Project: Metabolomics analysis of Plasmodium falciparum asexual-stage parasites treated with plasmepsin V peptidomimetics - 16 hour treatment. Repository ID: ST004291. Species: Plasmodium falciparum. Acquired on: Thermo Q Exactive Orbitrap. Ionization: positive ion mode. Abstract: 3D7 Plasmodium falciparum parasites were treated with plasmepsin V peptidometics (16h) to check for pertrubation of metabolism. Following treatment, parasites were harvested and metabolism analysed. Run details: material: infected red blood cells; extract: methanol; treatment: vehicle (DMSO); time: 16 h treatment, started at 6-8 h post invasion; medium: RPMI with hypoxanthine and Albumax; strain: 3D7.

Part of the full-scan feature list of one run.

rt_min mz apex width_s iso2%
3.71 610.539 1.3e6 8 -
3.71 662.569 1.2e6 7 -
3.71 646.612 9.3e5 7 -
3.71 658.539 9.1e5 6 -
3.71 632.523 7.7e5 6 -
3.71 686.569 6.6e5 8 -
3.71 680.473 5.7e5 5 -
3.71 688.584 4.2e5 6 -
3.71 774.537 4.2e5 16 -
3.73 538.519 5.6e5 9 -
3.73 748.522 4.2e5 13 -
3.74 950.798 1.0e6 9 21
3.74 87.287 4.1e5 5 -
3.76 86.952 8.9e5 5 -
3.76 776.552 8.0e5 21 -
3.76 816.641 5.1e5 15 -
3.77 808.582 9.4e6 21 -
3.77 834.598 2.3e6 16 -
3.77 813.615 1.9e6 18 -
3.77 742.525 1.2e6 28 -
3.77 832.581 9.7e5 13 -
3.77 804.549 8.1e5 24 -
3.77 830.564 5.5e5 14 -
3.77 87.063 4.7e5 6 -
3.79 778.575 1.1e6 21 -
3.79 751.544 7.4e5 23 -
3.79 89.842 5.5e5 11 -
3.79 725.529 4.7e5 13 -
3.80 788.613 2.1e7 24 14
3.80 782.566 1.9e7 23 -
3.80 784.582 1.8e7 21 -
3.80 810.597 1.1e7 19 -
3.80 806.567 5.4e6 20 -
3.80 836.612 2.4e6 16 -
3.80 766.528 2.2e6 23 -
3.80 716.517 1.2e6 24 -
3.80 753.560 1.1e6 21 -
3.80 87.624 1.1e6 25 -
3.80 738.503 7.2e5 23 -
3.80 796.615 6.9e5 17 -
3.80 87.511 6.7e5 8 -
3.80 794.565 5.9e5 6 -
3.80 87.287 4.5e5 6 -
3.82 786.598 2.7e7 21 -
3.82 812.612 4.7e6 19 -
3.82 718.534 2.7e6 25 -
3.82 774.597 2.4e6 30 -
3.82 768.541 1.7e6 23 -
3.82 87.400 1.5e6 20 -
3.82 835.601 1.4e6 11 -
3.82 772.577 1.4e6 21 -
3.82 86.952 1.1e6 9 -
3.82 764.520 1.0e6 20 -
3.82 769.555 8.5e5 22 -
3.82 90.066 6.0e5 13 -
3.82 796.583 5.6e5 15 -
3.83 780.547 4.2e6 25 -
3.83 746.562 2.0e6 23 -
3.83 794.603 1.1e6 9 -
3.83 87.176 9.1e5 19 -
3.83 749.582 5.7e5 21 -
3.83 798.600 5.0e5 18 -
3.83 771.570 5.0e5 24 -
3.85 735.571 5.7e6 29 -
3.85 740.519 2.6e6 22 -
3.85 752.557 2.1e6 25 -
3.85 750.540 1.3e6 26 -
3.85 744.548 1.1e6 20 -
3.85 87.735 5.3e5 16 -
3.85 743.538 5.0e5 20 -
3.85 779.575 4.9e5 16 -
3.85 726.540 4.3e5 12 -
3.86 760.582 6.9e7 28 16
3.86 758.567 4.0e7 24 -
3.86 787.602 1.2e7 21 -
3.86 732.551 3.3e6 26 -
3.86 768.550 1.7e6 14 -
3.86 775.602 1.3e6 23 -
3.86 719.537 1.2e6 24 -
3.86 744.593 9.1e5 22 -
3.86 724.526 8.3e5 24 -
3.86 764.602 7.1e5 21 -
3.86 87.511 6.9e5 10 -
3.86 728.559 6.2e5 8 -
3.86 717.524 4.7e5 20 -
3.86 746.614 4.3e5 3 -
3.88 756.550 2.3e6 31 -
3.88 770.559 6.6e5 16 -
3.89 748.578 8.2e5 24 -
3.89 654.513 5.0e5 17 -
3.91 736.575 1.5e6 27 -
3.91 89.842 4.1e5 5 -
3.92 706.535 9.6e5 28 -
3.92 720.545 9.2e5 21 -
3.92 745.551 5.7e5 23 -
3.92 90.066 4.2e5 4 -
3.92 700.104 4.1e5 7 -
3.94 734.568 1.3e7 30 -
3.94 733.555 1.7e6 19 -
3.94 631.899 5.6e5 5 -
3.94 641.510 5.4e5 4 -
3.94 791.369 4.7e5 6 -
3.95 811.668 1.9e6 43 -
3.95 785.652 1.2e6 47 -
3.95 627.797 9.3e5 4 -
3.95 737.576 4.1e5 13 -
3.97 632.491 7.4e5 6 -
3.97 619.092 7.0e5 10 -
3.97 690.548 6.4e5 5 -
3.97 649.509 6.2e5 17 -
3.97 661.416 5.1e5 6 -
3.97 646.404 5.0e5 12 -
3.97 715.004 5.0e5 16 -
3.97 799.667 4.1e5 33 -
3.99 690.433 7.1e5 6 -
3.99 695.550 6.6e5 13 -
3.99 644.407 5.9e5 13 -
3.99 645.505 5.8e5 18 -
3.99 641.305 5.6e5 6 -
3.99 719.784 5.2e5 5 -
3.99 705.221 4.8e5 18 -
3.99 769.357 4.0e5 6 -
4.00 662.818 8.6e5 8 -
4.00 632.399 7.8e5 9 -
4.00 632.199 7.5e5 15 -
4.00 632.297 7.3e5 5 -
4.00 645.607 6.5e5 10 -
4.00 675.977 5.9e5 5 -
4.02 813.682 6.7e6 56 -
4.02 671.721 1.1e6 10 -
4.02 649.610 1.0e6 14 -
4.02 662.917 8.2e5 17 -
4.02 658.916 7.6e5 10 -
4.02 685.131 7.5e5 11 -
4.02 658.515 7.3e5 16 -
4.02 661.195 7.1e5 18 -
4.02 663.118 7.1e5 7 -
4.02 684.829 6.8e5 24 -
4.02 641.404 6.5e5 13 -
4.02 652.412 6.1e5 7 -
4.02 644.315 5.2e5 8 -
4.02 689.333 4.9e5 6 -
4.02 671.200 4.9e5 13 -
4.02 676.024 4.7e5 12 -
4.02 744.246 4.3e5 6 -
4.02 671.521 4.2e5 13 -
4.03 654.012 1.0e6 7 -
4.03 654.212 9.2e5 10 -
4.03 645.306 7.4e5 9 -
4.03 267.171 7.4e5 17 -
4.03 700.552 7.1e5 11 -
4.03 632.100 7.1e5 14 -
4.03 652.322 7.0e5 4 -
4.03 636.502 6.8e5 6 -
4.03 672.019 6.8e5 4 -
4.03 632.585 6.6e5 7 -
4.03 623.294 5.9e5 18 -
4.03 636.901 5.8e5 8 -
4.03 636.602 5.7e5 17 -
4.03 636.701 4.9e5 12 -
4.03 695.323 4.5e5 12 -
4.03 614.388 4.4e5 7 -
4.03 741.588 4.2e5 18 -
4.03 645.707 4.2e5 16 -
4.05 680.427 9.7e5 5 -
4.05 670.978 7.5e5 17 -
4.05 693.736 6.8e5 5 -
4.05 662.716 6.6e5 9 -
4.05 658.815 6.4e5 8 -
4.05 702.943 6.0e5 4 -
4.05 685.652 5.5e5 15 -
4.05 705.442 4.7e5 8 -
4.05 646.519 4.4e5 5 -
4.05 759.031 4.1e5 6 -
4.06 701.557 1.2e6 30 -
4.06 654.314 9.6e5 6 -
4.06 671.624 8.5e5 12 -
4.06 666.086 7.7e5 5 -
4.06 632.000 6.3e5 19 -
4.06 710.447 6.2e5 5 -
4.06 661.305 6.2e5 16 -
4.06 665.976 6.0e5 16 -
4.06 686.312 5.8e5 6 -
4.06 627.597 5.7e5 12 -
4.06 689.231 5.6e5 8 -
4.06 660.417 5.2e5 7 -
4.06 689.635 5.0e5 6 -
4.06 739.573 4.6e5 14 -
4.06 685.230 4.5e5 8 -
4.06 663.316 4.5e5 6 -
4.06 720.346 4.4e5 9 -
4.06 698.138 4.3e5 9 -
4.06 710.000 4.3e5 12 -
4.06 704.996 4.1e5 6 -
4.08 636.402 9.7e5 17 -
4.08 627.697 7.1e5 14 -
4.08 675.758 6.7e5 13 -
4.08 649.808 6.3e5 10 -
4.08 627.898 6.2e5 15 -
4.08 648.409 5.9e5 13 -
